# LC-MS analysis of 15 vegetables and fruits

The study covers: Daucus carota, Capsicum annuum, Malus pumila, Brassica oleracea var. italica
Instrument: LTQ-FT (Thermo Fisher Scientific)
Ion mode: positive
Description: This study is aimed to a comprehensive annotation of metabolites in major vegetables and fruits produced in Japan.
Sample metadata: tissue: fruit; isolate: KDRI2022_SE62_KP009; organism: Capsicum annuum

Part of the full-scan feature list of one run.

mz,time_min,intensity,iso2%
345.282,100.51,2.7e4,-
631.114,100.51,2.4e4,40
642.580,100.51,1.4e4,-
628.197,100.51,1.2e4,-
254.248,100.58,6.6e4,-
675.749,100.58,3.3e4,-
363.310,100.58,2.9e4,-
394.249,100.58,2.4e4,-
658.518,100.58,2.2e4,-
394.352,100.58,2.2e4,-
962.239,100.58,1.5e4,-
408.367,100.58,1.2e4,-
615.791,100.63,1.4e4,-
364.342,100.63,1.3e4,-
319.284,100.70,2.1e4,-
350.327,100.70,1.5e4,-
649.560,100.76,8.9e4,-
961.846,100.76,6.2e4,36
614.485,100.76,2.3e4,-
355.285,100.76,2.1e4,-
663.534,100.76,2.0e4,-
249.206,100.76,1.5e4,-
538.395,100.81,2.9e4,-
407.279,100.81,2.1e4,-
570.458,100.91,3.0e4,-
336.326,100.97,1.3e4,-
954.871,100.97,1.2e4,-
641.569,101.00,3.3e4,-
600.410,101.00,1.5e4,-
620.438,101.06,4.1e4,-
674.482,101.11,2.2e4,-
658.514,101.11,1.5e4,-
616.394,101.11,1.2e4,-
747.087,101.23,2.2e4,-
377.326,101.23,1.7e4,-
610.565,101.23,1.7e4,-
592.549,101.30,1.2e5,-
280.264,101.30,9.2e4,-
642.580,101.38,1.3e4,-
601.423,101.41,6.5e4,-
436.306,101.41,2.5e4,-
671.963,101.41,1.9e4,-
964.821,101.41,1.7e4,-
489.333,101.41,1.3e4,-
1252.174,101.41,1.3e4,-
625.205,101.41,1.2e4,-
635.427,101.44,2.0e4,-
365.145,101.49,1.5e4,-
639.556,101.56,6.5e4,-
657.570,101.56,1.3e4,-
640.563,101.60,5.2e4,-
952.846,101.60,3.1e4,-
954.854,101.60,1.9e4,-
962.238,101.64,1.7e4,-
633.413,101.64,1.4e4,-
526.431,101.69,3.2e4,-
583.415,101.69,1.7e4,-
657.565,101.69,1.5e4,-
336.326,101.74,6.3e4,-
615.407,101.74,2.8e4,-
616.410,101.79,4.7e4,-
393.279,101.79,2.9e4,-
702.537,101.79,1.2e4,-
953.855,101.82,3.3e4,-
673.220,101.82,3.0e4,-
614.254,101.82,2.2e4,-
959.682,101.82,1.4e4,-
1287.170,101.86,2.3e4,-
751.768,101.86,1.2e4,-
482.406,101.89,2.2e4,-
592.549,101.89,2.0e4,-
951.843,101.93,4.1e4,-
338.342,102.00,1.8e4,-
300.290,102.00,1.3e4,-
428.337,102.03,1.2e4,-
1124.115,102.03,1.2e4,-
650.627,102.06,1.9e4,-
939.867,102.06,1.7e4,-
538.542,102.06,1.1e4,-
643.588,102.10,1.6e5,21
1286.175,102.10,2.1e4,73
663.457,102.10,1.2e4,-
615.406,102.14,2.5e4,-
615.794,102.14,1.4e4,-
614.738,102.23,2.8e4,-
620.436,102.23,1.1e4,-
537.535,102.26,3.1e4,-
1252.157,102.26,2.2e4,-
401.284,102.54,3.0e4,-
418.287,102.54,2.2e4,-
519.138,102.69,2.7e4,-
520.138,102.69,1.6e4,-
484.400,102.69,1.4e4,-
670.704,102.69,1.1e4,-
653.574,102.75,1.6e5,19
937.864,102.75,8.4e4,41
352.321,102.75,5.8e4,-
1250.153,102.75,3.8e4,-
598.398,102.75,2.5e4,-
664.607,102.75,2.3e4,-
1288.183,102.75,1.4e4,-
599.410,102.80,1.5e5,-
612.644,102.80,2.2e4,-
383.363,102.80,2.0e4,-
604.403,102.80,1.4e4,-
1253.164,102.80,1.2e4,-
847.070,102.80,1.2e4,-
675.749,102.84,3.1e4,-
674.482,102.84,1.6e4,-
610.564,102.84,1.5e4,-
967.424,102.84,1.4e4,-
959.672,102.84,1.2e4,-
408.369,102.88,1.4e4,-
920.555,102.96,4.1e4,-
1250.135,103.00,1.8e4,-
941.486,103.00,1.2e4,-
468.282,103.05,1.1e4,-
268.264,103.08,1.2e5,-
962.243,103.12,1.6e4,-
967.417,103.12,1.3e4,-
625.557,103.15,2.2e4,-
964.822,103.15,1.6e4,-
926.273,103.15,1.4e4,-
938.291,103.22,2.0e4,-
540.447,103.22,1.2e4,-
938.284,103.27,2.2e4,86
924.272,103.31,2.0e4,-
412.255,103.31,1.2e4,-
616.411,103.36,1.5e5,-
417.279,103.36,6.7e4,-
639.403,103.36,5.6e4,-
677.021,103.36,3.9e4,-
655.375,103.36,3.2e4,-
496.422,103.36,1.5e4,-
633.414,103.43,3.8e4,-
614.254,103.43,2.1e4,-
635.429,103.49,4.1e4,-
634.417,103.49,3.0e4,-
441.321,103.59,4.3e4,-
423.311,103.59,2.3e4,-
424.255,103.59,1.2e4,-
694.498,103.62,1.7e4,-
480.280,103.62,1.4e4,-
466.409,103.66,1.2e4,-
848.633,103.73,1.7e4,-
648.458,103.73,1.5e4,-
615.406,103.77,1.1e5,-
669.604,103.77,1.1e4,-
356.316,103.87,1.5e4,-
310.311,103.92,1.4e4,-
524.310,104.00,1.1e4,-
938.868,104.07,1.2e4,-
716.556,104.18,1.8e4,-
441.322,104.25,1.3e4,-
610.572,104.25,1.2e4,-
482.293,104.25,1.1e4,-
480.281,104.25,1.1e4,-
672.529,104.28,1.7e4,-
674.482,104.32,1.4e4,-
967.405,104.36,1.3e4,-
486.291,104.36,1.2e4,-
612.646,104.42,2.2e4,-
964.818,104.42,1.6e4,-
610.570,104.42,1.3e4,-
673.222,104.45,2.8e4,-
613.688,104.45,1.1e4,-
568.548,104.51,5.3e4,-
256.264,104.51,5.3e4,-
747.091,104.51,2.0e4,-
843.095,104.51,2.0e4,-
628.502,104.51,1.6e4,-
468.283,104.51,1.1e4,-
297.290,104.54,2.9e4,-
412.254,104.54,1.2e4,-
694.489,104.63,1.1e4,-
677.016,104.71,3.2e4,-
748.646,104.71,1.7e4,-
616.398,104.75,1.2e4,-
615.406,104.78,2.0e4,-
962.245,104.78,1.6e4,-
540.447,104.78,1.3e4,-
967.415,104.78,1.2e4,-
445.122,104.78,1.1e4,-
871.180,104.82,6.0e4,77
598.401,104.82,6.0e4,-
597.396,104.82,3.9e4,-
937.859,104.82,1.3e4,-
371.102,104.82,1.2e4,-
815.216,104.87,5.2e4,65
878.285,104.87,4.5e4,-
879.285,104.87,4.3e4,41
613.689,104.87,1.3e4,-
542.314,104.87,1.1e4,-
750.200,104.92,2.0e4,-
354.318,105.15,1.5e4,-
